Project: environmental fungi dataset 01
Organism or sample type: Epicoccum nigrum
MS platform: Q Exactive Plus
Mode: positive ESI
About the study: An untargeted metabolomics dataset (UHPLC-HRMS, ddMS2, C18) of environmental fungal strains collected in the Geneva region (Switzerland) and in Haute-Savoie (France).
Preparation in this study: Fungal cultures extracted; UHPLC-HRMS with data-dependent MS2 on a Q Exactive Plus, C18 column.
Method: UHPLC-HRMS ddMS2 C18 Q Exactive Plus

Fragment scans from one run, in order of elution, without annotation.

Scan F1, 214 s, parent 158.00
         M/Z    Rel. Int.
=========================
     125.003          999
      97.008          500
     106.992          284
      78.998          147
     139.018           43
     148.019           34
     102.092           32
     158.003           19
     130.008           16
      60.987           16
     121.008           15
     111.024           14
      57.071           11

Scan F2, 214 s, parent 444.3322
         M/Z    Rel. Int.
=========================
      86.097          999
     444.332          701
     132.102          591
     426.323          141
      69.071          126
      95.086           88
      67.055           67
      81.071           51
     277.217           50
      83.086           44
     107.086           21
      55.055           21
     159.102           20
      93.071           19
      79.055           18
     105.070           15
      91.055           14
      55.001           10

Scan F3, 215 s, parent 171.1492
         M/Z    Rel. Int.
=========================
     171.149          999
      89.072          602
      72.045          571
      83.086          149
      55.055           98
     148.019           71
      97.008           50
      69.071           47
     126.956           43
     144.966           38
     130.008           16
     128.951           15
      53.940           15
      88.953           14
      94.061           13
      67.006           13
     120.024           13
     153.127           13
     147.965           12
     129.953           11
      78.998           11
      93.058           11
     107.086            9
      57.071            9
     121.950            9
     103.940            8
      92.050            8
      97.065            8

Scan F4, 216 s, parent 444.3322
         M/Z    Rel. Int.
=========================
      86.097          999
     444.332          686
     132.102          508
     426.321          311
      95.086          115
      69.071           96
     277.216           80
      67.055           77
      81.070           71
     121.102           48
      83.086           48
      55.055           37
      93.070           34
     341.234           31
     175.097           30
      79.055           20
     159.102           18
     125.096           13
     141.091           13
      91.055           13
     133.102           13
     135.117           13
     105.070           13
     107.086           11
     161.132           11
     259.206           11
     295.226           10

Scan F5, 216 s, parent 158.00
         M/Z    Rel. Int.
=========================
     125.003          999
      97.008          471
     106.992          280
      78.998          141
     139.018           43
     158.003           28
     148.018           27
     102.092           19
     111.024           16
     130.008           14
      60.987           13
     120.024           11
     121.008           10

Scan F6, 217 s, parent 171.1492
         M/Z    Rel. Int.
=========================
     171.149          999
      89.072          588
      72.045          574
      83.086          164
      55.055          110
     148.019           71
      97.008           47
      69.071           40
     126.956           34
     144.966           31
     130.008           31
      88.953           27
     147.965           21
     120.024           14
     128.951           13
     125.097           12
      79.055           12
      86.974           12
      93.058           11
     153.091           11
     129.953           11
     121.950           10
     153.127            9
      57.071            9
      67.055            9
     129.070            9
     107.086            9
      97.102            8

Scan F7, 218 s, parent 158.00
         M/Z    Rel. Int.
=========================
     125.003          999
      97.008          525
     106.992          285
      78.998          153
     139.018           41
     102.092           27
     158.003           26
     148.019           22
     111.024           16
     121.008           16
     130.008           15
     120.024           11
      60.988           10

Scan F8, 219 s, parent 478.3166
         M/Z    Rel. Int.
=========================
     120.081          999
     478.317          630
     166.086          405
     460.306          243
      95.086           86
     103.055           73
      67.055           63
      81.071           54
     277.217           54
      69.071           53
      79.055           47
      83.086           26
     107.050           22
     175.097           21
      55.055           20
      91.055           19
      93.070           16
     105.070           15
     131.049           14
     289.118           13
     473.668           13
     141.091           12
     111.081           11

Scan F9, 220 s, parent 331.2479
         M/Z    Rel. Int.
=========================
     277.216          999
      81.071          790
      95.086          731
     295.227          727
      67.055          690
      69.071          535
      93.071          514
      66.011          322
      55.055          299
      79.055          298
     159.102          298
     123.117          274
     135.117          214
      91.055          212
     139.112          206
      83.086          195
     259.206          171
     121.101          159
     173.118          155
     109.102          111
     149.132          107
     119.086           99
     123.081           95
     107.086           82
     141.127           77
     181.123           69
     161.132           66
     153.127           65

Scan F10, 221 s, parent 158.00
         M/Z    Rel. Int.
=========================
     125.003          999
      97.008          486
     106.992          274
      78.998          150
     139.018           45
     148.019           34
     102.092           26
     158.003           26
     111.024           16
     121.008           14
     130.008           13
     120.024           13
      60.987           13
      95.050           10

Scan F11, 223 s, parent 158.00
         M/Z    Rel. Int.
=========================
     125.003          999
      97.008          487
     106.992          255
      78.998          135
     139.018           45
     148.019           33
     158.003           27
     102.092           22
     111.023           13
     130.008           13
     121.008           13
      60.988           11
     120.024           11

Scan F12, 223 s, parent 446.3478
         M/Z    Rel. Int.
=========================
      86.097          999
     446.348          616
     132.102          486
     428.335          146
      69.071           73
      95.086           50
     119.945           16
     279.233           14

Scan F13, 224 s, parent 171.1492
         M/Z    Rel. Int.
=========================
     171.149          999
      89.072          606
      72.045          557
      83.086          123
      55.055          105
     148.019           82
      97.008           63
      69.071           40
     130.008           31
     126.956           28
     120.024           23
     144.966           13
     146.962           11
     147.964           11
      88.953           11
     103.940           11
     128.951           11
     111.969           10
      53.940           10
     107.086           10
     129.953            8
      57.071            8
      79.055            7
     128.062            7
      78.998            7
     125.097            7
     106.964            6
     125.133            6

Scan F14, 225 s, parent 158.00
         M/Z    Rel. Int.
=========================
     125.003          999
      97.008          495
     106.992          255
      78.998          143
     139.018           49
     148.018           28
     102.092           23
     158.003           22
     111.024           17
     121.008           16
     120.024           14
      60.987           13
     130.008           13

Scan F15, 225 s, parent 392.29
         M/Z    Rel. Int.
=========================
     149.023          999
     150.027          462
      71.086          207
     167.034          148
      57.071          108
     168.037           67
      72.090           42
      58.074           34
     121.029           21
     280.163           20
      67.007           18
      67.011           17
     113.133           17
     122.033           15
     392.287           11

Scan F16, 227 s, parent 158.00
         M/Z    Rel. Int.
=========================
     125.003          999
      97.008          527
     106.992          289
      78.998          160
     139.018           50
     148.018           36
     102.092           27
     158.003           21
      60.987           19
     111.024           13
     121.008           13
     120.024           13
      57.071           12
     130.008           12
     152.998           10

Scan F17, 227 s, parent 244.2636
         M/Z    Rel. Int.
=========================
     244.264          999
      62.061          147
      57.071          140
      71.086           95
      85.102           45
      54.958            7
      94.877            7

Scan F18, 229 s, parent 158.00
         M/Z    Rel. Int.
=========================
     125.003          999
      97.008          478
     106.992          278
      78.998          136
     139.018           48
     148.019           31
     158.003           26
     102.092           22
     121.008           15
      60.987           14
     111.024           13
     130.008           12
     120.024           11

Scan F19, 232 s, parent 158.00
         M/Z    Rel. Int.
=========================
     125.003          999
      97.008          490
     106.992          265
      78.998          158
     139.018           46
     148.019           29
     102.092           25
     158.003           22
      60.987           15
     121.008           15
     111.024           14
     120.024           14

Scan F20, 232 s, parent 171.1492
         M/Z    Rel. Int.
=========================
     171.149          999
      89.072          569
      72.045          563
      83.086          166
      55.055          105
      97.008           55
      69.071           54
     148.019           48
     126.955           36
     125.096           27
     144.966           26
      88.953           26
     107.086           23
     130.008           15
      79.055           15
     135.117           14
     147.964           13
     153.091           12
      57.071           11
     128.951           11
      94.061           10
      95.086           10
      53.940           10
     129.953           10
     129.070            9
     121.950            9
     120.024            8
     125.060            8

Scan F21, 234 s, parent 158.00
         M/Z    Rel. Int.
=========================
     125.003          999
      97.008          491
     106.992          264
      78.998          156
     139.018           48
     148.019           34
     158.003           27
     102.092           19
     111.024           18
     130.008           15
     121.008           14
      60.987           11

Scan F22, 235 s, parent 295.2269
         M/Z    Rel. Int.
=========================
     277.216          999
      81.071          672
      93.071          659
      67.055          589
      79.055          394
      95.086          360
      91.054          339
     105.070          310
     107.086          284
      69.071          276
     133.101          265
     259.206          254
     123.117          250
     121.102          243
     295.227          233
     109.102          218
     119.086          213
     217.195          209
     147.117          196
      83.086          186
     207.139          186
     149.133          182
     221.117          161
     241.195          159
      55.055          158
     225.043          154
     163.149          154
      57.071          144

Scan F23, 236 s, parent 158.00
         M/Z    Rel. Int.
=========================
     125.003          999
      97.008          483
     106.992          273
      78.998          140
     139.018           42
     148.019           32
     158.003           27
     102.092           21
     111.023           17
     130.008           15
     121.008           14

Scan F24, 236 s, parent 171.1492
         M/Z    Rel. Int.
=========================
     171.149          999
      72.045          613
      89.072          608
      83.086          152
      55.055          106
     148.018           57
      97.008           47
      69.071           42
     126.956           39
     130.008           29
     120.024           29
     144.966           25
     128.951           20
     125.096           14
     135.117           14
     153.091           12
     146.962           12
      88.953           10
      53.940           10
      83.050           10
     129.953           10
      93.058            9
      97.065            8
     103.940            8
     147.964            7
      97.102            7
     111.080            7
      78.998            7

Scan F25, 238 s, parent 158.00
         M/Z    Rel. Int.
=========================
     125.003          999
      97.008          505
     106.992          273
      78.998          134
     139.018           48
     148.018           30
     158.003           23
     102.092           21
      60.987           15
     121.008           15
     111.023           14
     130.008           13
     120.024           11

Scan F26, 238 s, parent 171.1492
         M/Z    Rel. Int.
=========================
     171.149          999
      72.045          598
      89.072          575
      83.086          142
      55.055          108
      97.008           66
     148.018           62
      69.071           45
      94.061           40
     126.955           34
      93.058           29
     130.008           28
     144.966           24
     147.964           14
      92.050           14
      93.053           13
      53.940           12
      97.066           12
      88.953           12
     111.081           11
      78.998           10
      67.055           10
     120.023            9
     121.950            8
     109.101            8
     107.086            8
      81.070            8
     125.096            8

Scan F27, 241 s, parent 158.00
         M/Z    Rel. Int.
=========================
     125.003          999
      97.008          496
     106.992          282
      78.998          147
     139.018           49
     148.019           34
     102.092           28
     158.003           26
     130.008           17
     121.008           14
      60.988           14
     120.024           13
     111.024           13
      57.071           12

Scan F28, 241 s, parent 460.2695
         M/Z    Rel. Int.
=========================
     119.086          999
     460.269          402
     415.212          366
     135.081          209
     107.086          149
      69.034           65
      91.055           52
     281.139           47
      85.029           17
     133.065           16
     147.066           13
      83.050           12
     129.055           11
     105.070           11
      81.035           10

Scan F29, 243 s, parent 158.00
         M/Z    Rel. Int.
=========================
     125.003          999
      97.008          510
     106.992          290
      78.998          135
     139.018           47
     148.018           33
     102.092           26
     158.003           24
     121.008           16
      60.987           15
     111.024           15
     120.024           13
     130.008           13
      74.938           12

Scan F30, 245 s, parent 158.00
         M/Z    Rel. Int.
=========================
     125.003          999
      97.008          521
     106.992          287
      78.998          153
     139.018           40
     102.092           35
     148.018           35
     158.003           30
     121.008           21
      60.987           18
     111.024           15
     120.024           13
     130.008           12

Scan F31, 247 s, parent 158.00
         M/Z    Rel. Int.
=========================
     125.003          999
      97.008          469
     106.992          267
      78.998          144
     139.018           42
     148.019           32
     158.003           29
     102.092           25
     111.024           19
     130.008           15
     121.008           14
      57.071           12
      60.987           12

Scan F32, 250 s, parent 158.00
         M/Z    Rel. Int.
=========================
     125.003          999
      97.008          486
     106.992          277
      78.998          154
     139.018           39
     148.019           30
     102.092           27
     158.003           20
     130.008           19
     111.024           16
     121.008           16
      60.988           13

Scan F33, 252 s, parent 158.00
         M/Z    Rel. Int.
=========================
     125.003          999
      97.008          543
     106.992          303
      78.998          155
     139.018           43
     102.092           41
     148.019           37
     158.003           25
      60.987           17
     120.024           15
     130.008           14
     121.008           14
     111.024           13
      84.090           12
      57.071           10
     115.964           10

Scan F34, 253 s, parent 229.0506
         M/Z    Rel. Int.
=========================
     229.050          999
      99.008          223
     105.983           36
      69.071           35
      81.071           35
      57.071           32

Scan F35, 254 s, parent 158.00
         M/Z    Rel. Int.
=========================
     125.003          999
      97.008          482
     106.992          281
      78.998          146
     139.018           47
     148.019           32
     102.092           31
     158.003           23
     111.024           20
      60.987           16
     121.008           14
     120.024           14
     130.008           13

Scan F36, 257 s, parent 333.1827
         M/Z    Rel. Int.
=========================
     333.183          999
     189.006           67
      65.065           39
     118.972           39
     124.860           38

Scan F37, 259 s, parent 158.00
         M/Z    Rel. Int.
=========================
     125.003          999
      97.008          518
     106.992          279
      78.998          148
     139.018           43
     102.092           39
     148.019           32
     158.003           22
     111.024           17
     121.008           15
     130.008           14
     120.024           13
      57.071           13
      60.987           13
     115.965           12

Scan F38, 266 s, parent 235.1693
         M/Z    Rel. Int.
=========================
     235.169          999
      57.071          183
     179.107          120
     123.044            9

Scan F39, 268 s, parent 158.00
         M/Z    Rel. Int.
=========================
     125.003          999
      97.008          464
     106.992          275
      78.998          149
     139.018           51
     102.092           38
     158.003           29
     148.019           27
     111.024           19
     121.008           16
     130.008           13
      57.071           13
      60.987           11

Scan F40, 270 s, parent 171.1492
         M/Z    Rel. Int.
=========================
     171.149          999
      89.072          604
      72.045          569
      83.086          135
      55.055          100
     148.019           57
      97.008           35
      69.071           30
      87.045           27
     120.024           24
      93.058           24
     126.955           23
      92.050           22
      94.062           21
     125.096           13
     107.086           13
     130.008           13
      88.953           12
     144.966           11
      67.078           11
     153.091           11
      78.998           10
      93.071            9
      67.081            9
     147.965            9
     146.961            8
      57.071            7
     106.964            7

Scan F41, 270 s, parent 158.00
         M/Z    Rel. Int.
=========================
     125.003          999
      97.008          484
     106.992          293
      78.998          139
     139.018           52
     148.019           40
     102.092           38
     158.003           22
      57.071           21
     111.024           20
     121.008           17
     120.024           15
     115.965           14
     130.008           13

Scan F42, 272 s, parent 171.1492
         M/Z    Rel. Int.
=========================
     171.149          999
      72.045          543
      89.072          539
      83.086          149
      55.055           95
     148.018           63
      97.008           36
      94.061           25
     126.955           23
      69.071           14
      93.058           12
     153.091           12
     130.008           12
     153.127           12
      88.953           12
      87.045           11
      92.050           11
     120.024           10
     144.966           10
     128.951            9
     125.097            8
      93.053            8
     146.961            8
      81.070            7
     135.117            6
      53.940            6
     111.081            6
      71.050            6

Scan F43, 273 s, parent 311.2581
         M/Z    Rel. Int.
=========================
      93.071          999
     261.222          905
     293.248          861
      79.055          841
      67.055          823
      81.071          744
     243.211          730
      95.086          673
     149.096          620
     121.102          593
     107.086          592
     219.211          495
     135.117          374
     131.086          344
     109.102          325
      69.071          324
     163.112          290
      91.055          265
     135.080          262
     177.164          225
      66.023          223
     181.122          212
      83.086          199
     145.101          188
     105.070          183
     159.117          175
     119.086          169
     133.101          166

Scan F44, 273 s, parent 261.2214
         M/Z    Rel. Int.
=========================
     261.222          999
     243.211          760
     131.086          211
      81.071          155
      93.070          149
     145.101          147
      91.055          143
     121.102          122
      67.055          118
     159.117          113
     173.133          105
     117.070           99
      79.055           97
     119.086           97
     107.086           95
     133.101           93
      95.086           92
     147.117           91
     105.070           87
     187.148           84
     109.102           81
     149.096           79
     135.117           79
     161.133           73
      69.071           65
     217.195           53
     135.081           53
      83.050           49

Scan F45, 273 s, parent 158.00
         M/Z    Rel. Int.
=========================
     125.003          999
      97.008          507
     106.992          284
      78.998          160
     102.092           45
     139.018           39
     148.019           37
     158.003           29
     111.024           20
     121.008           18
      57.071           16
     115.964           14
      60.987           14
     120.024           13

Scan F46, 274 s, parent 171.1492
         M/Z    Rel. Int.
=========================
     171.149          999
      89.072          585
      72.045          513
      83.086          133
      55.055           95
     148.019           42
      97.008           40
      69.071           25
     130.008           24
      94.061           23
     126.955           21
      93.058           21
      93.053           13
      92.050           11
      81.071           11
     144.966           11
      88.953           11
     135.117            8
      53.940            8
     120.024            6
     129.953            6
     128.951            6

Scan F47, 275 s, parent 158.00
         M/Z    Rel. Int.
=========================
     125.003          999
      97.008          507
     106.992          301
      78.998          150
     102.092           47
     139.018           44
     148.019           42
     158.003           29
     111.024           21
     121.008           16
      57.071           16
      60.987           15
     115.965           14

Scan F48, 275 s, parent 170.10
         M/Z    Rel. Int.
=========================
     170.097          999
      93.058          202
     128.951          187
     146.962          167
      92.050          127
      55.935           38
     146.981           30
      88.969           24
     153.070           14
      65.039           13
     128.971            8
      90.948            6
      70.959            5

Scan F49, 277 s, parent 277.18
         M/Z    Rel. Int.
=========================
     277.180          999
     235.169          489
      57.071          198
     179.107           91
     219.138           24
     123.044            7
     163.076            7
      93.071            7
      81.071            5

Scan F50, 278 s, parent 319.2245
         M/Z    Rel. Int.
=========================
     319.225          999
     299.161          107
      57.071           27
      56.966            8
     258.065            7
     240.053            6
     263.149            6
     227.141            6
     206.780            6
      71.086            6
     202.039            6

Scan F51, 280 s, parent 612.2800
         M/Z    Rel. Int.
=========================
     612.282          999
     432.220          452
     450.230          283
     212.001          100
     252.032           55
     468.240           52
     278.048           51
     451.232           51
     433.225           23
     227.997           22
     492.242           19
     230.012           17
     226.016           13
     448.214           12
     449.220           12
     174.220           12
     494.749           11
      53.044           11
     383.824           11
     152.186            9
